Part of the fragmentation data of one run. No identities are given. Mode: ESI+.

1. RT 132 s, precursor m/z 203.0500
# Peak m/z,height
100.122,100
185.182,75
172.169,67
143.093,42
116.050,38
158.190,37
186.177,26
133.146,23
160.133,22
175.064,9
144.143,9
72.092,4
159.129,4
119.074,3
145.091,3
118.039,2
71.102,2
113.077,2
90.046,2

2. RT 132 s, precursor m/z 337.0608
# Peak m/z,height
203.126,100
247.142,94
204.041,75
217.105,65
279.147,61
175.091,22
233.110,21
221.098,12
291.159,11
293.143,11
132.061,9
138.110,8
275.121,7
178.043,4
146.099,4
235.114,4
160.081,4
213.095,3
278.223,2
319.137,2
189.100,2
261.124,2

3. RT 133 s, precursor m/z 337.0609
# Peak m/z,height
203.079,100
247.141,85
204.024,67
217.084,60
279.100,57
175.060,24
233.083,19
221.089,11
293.128,11
291.118,9
132.053,7
138.126,7
275.131,6
178.032,4
146.097,3
160.049,3
279.775,3
213.046,3
319.175,3
235.199,2
261.087,2

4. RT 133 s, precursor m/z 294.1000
# Peak m/z,height
160.086,100
161.046,81
132.075,19
248.099,12
133.078,10
247.130,7

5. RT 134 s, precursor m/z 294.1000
# Peak m/z,height
160.098,100
161.069,59
132.105,17
248.158,9
133.115,7
247.150,7

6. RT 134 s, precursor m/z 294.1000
# Peak m/z,height
160.064,100
161.073,79
132.113,19
248.154,13
133.085,11
247.146,6

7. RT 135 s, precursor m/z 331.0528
# Peak m/z,height
287.082,100
269.106,31
225.101,18
273.105,7
285.288,4
198.114,4
313.350,3
243.154,3
271.304,2

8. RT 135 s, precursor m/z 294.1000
# Peak m/z,height
160.051,100
161.007,52
132.059,18
247.111,9
248.086,7
133.052,7

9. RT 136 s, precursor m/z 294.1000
# Peak m/z,height
160.065,100
161.055,77
132.097,18
248.135,12
133.109,10
247.145,7

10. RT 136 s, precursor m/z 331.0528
# Peak m/z,height
287.098,100
269.141,28
225.124,13
313.368,5
273.298,4
253.125,3
198.064,2

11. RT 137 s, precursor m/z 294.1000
# Peak m/z,height
160.099,100
161.088,59
132.106,18
248.164,9
133.116,8
247.138,6

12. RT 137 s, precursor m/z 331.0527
# Peak m/z,height
287.096,100
269.054,31
225.113,14
287.768,6
273.093,4
313.384,4
271.125,2
168.996,2
207.141,2

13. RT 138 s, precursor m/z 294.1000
# Peak m/z,height
160.115,100
161.091,52
132.138,18
133.124,8
247.167,8
248.213,7

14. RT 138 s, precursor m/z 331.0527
# Peak m/z,height
287.102,100
269.087,34
225.201,16
313.348,7
273.144,6
253.087,4
251.180,3
287.715,2
271.159,2

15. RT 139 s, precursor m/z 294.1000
# Peak m/z,height
160.055,100
161.037,70
132.090,18
248.089,11
133.079,10
247.149,6

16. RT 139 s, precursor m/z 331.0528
# Peak m/z,height
287.145,100
269.076,27
225.195,11
273.105,5
313.377,4
253.109,3

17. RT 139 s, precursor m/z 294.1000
# Peak m/z,height
160.103,100
161.090,64
132.141,17
248.207,10
133.144,8
247.196,7

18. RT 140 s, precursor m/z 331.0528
# Peak m/z,height
287.079,100
269.142,26
225.069,15
313.260,3
197.981,3
287.746,3
273.162,2
271.065,2

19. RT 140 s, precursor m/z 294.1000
# Peak m/z,height
160.080,100
161.073,61
132.095,18
248.144,10
133.096,8
247.149,7

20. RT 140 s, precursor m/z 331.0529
# Peak m/z,height
287.148,100
269.106,31
225.105,11
313.344,3
288.032,3
273.217,2
271.153,2
207.126,2

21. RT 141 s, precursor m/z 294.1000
# Peak m/z,height
160.053,100
161.026,75
132.062,17
248.125,12
133.061,9
247.096,7

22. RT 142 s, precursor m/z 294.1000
# Peak m/z,height
160.070,100
161.043,77
132.052,19
248.121,12
133.075,10
247.107,6

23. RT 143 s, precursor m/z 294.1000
# Peak m/z,height
160.093,100
161.063,74
132.091,17
248.131,11
133.094,10
247.133,7

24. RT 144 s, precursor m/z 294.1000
# Peak m/z,height
160.095,100
161.072,58
132.102,18
248.144,9
133.087,7
247.129,6

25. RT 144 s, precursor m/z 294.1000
# Peak m/z,height
160.094,100
161.085,69
132.131,18
248.161,11
133.096,9
247.106,7

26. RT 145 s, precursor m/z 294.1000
# Peak m/z,height
160.078,100
161.071,72
132.112,18
248.135,11
133.122,10
247.182,7

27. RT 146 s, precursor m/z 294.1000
# Peak m/z,height
160.082,100
161.073,55
132.082,17
248.152,10
133.088,7
247.149,6

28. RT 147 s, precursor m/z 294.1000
# Peak m/z,height
160.115,100
161.060,67
132.110,18
248.120,13
133.075,8
247.122,7

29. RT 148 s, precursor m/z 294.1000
# Peak m/z,height
160.058,100
161.037,67
132.081,16
248.117,10
133.070,9
247.140,8

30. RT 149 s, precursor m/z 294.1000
# Peak m/z,height
160.083,100
161.045,62
132.085,18
248.113,11
133.086,9
247.156,7

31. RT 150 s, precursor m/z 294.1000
# Peak m/z,height
160.060,100
161.051,73
132.086,18
248.145,12
133.086,9
247.141,6

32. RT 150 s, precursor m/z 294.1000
# Peak m/z,height
160.088,100
161.087,58
132.124,18
248.200,10
133.107,7
247.175,6

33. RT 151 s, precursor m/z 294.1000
# Peak m/z,height
160.069,100
161.045,84
132.109,18
248.117,13
133.104,12
247.142,6

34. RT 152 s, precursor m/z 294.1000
# Peak m/z,height
160.080,100
161.063,61
132.074,18
248.149,10
133.084,7
247.151,6

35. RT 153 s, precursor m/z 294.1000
# Peak m/z,height
160.055,100
161.045,61
132.098,17
248.109,8
133.077,7
247.129,7

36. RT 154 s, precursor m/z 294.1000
# Peak m/z,height
160.097,100
161.029,78
132.067,17
248.105,12
133.079,10
247.096,6

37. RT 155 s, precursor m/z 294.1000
# Peak m/z,height
160.090,100
161.050,84
132.077,18
248.105,13
133.076,11
247.135,6

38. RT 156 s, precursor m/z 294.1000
# Peak m/z,height
160.052,100
161.058,77
132.106,19
248.148,12
133.101,9
247.158,6

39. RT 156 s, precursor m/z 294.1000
# Peak m/z,height
160.074,100
161.045,73
132.077,19
248.105,11
133.095,10
247.123,6

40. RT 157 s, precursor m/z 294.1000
# Peak m/z,height
160.079,100
161.041,68
132.115,17
248.119,10
133.111,10
247.116,6

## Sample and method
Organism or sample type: Homo sapiens
MS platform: LTQ Orbitrap Velos (Thermo Scientific)
This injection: material: maternal plasma
Project: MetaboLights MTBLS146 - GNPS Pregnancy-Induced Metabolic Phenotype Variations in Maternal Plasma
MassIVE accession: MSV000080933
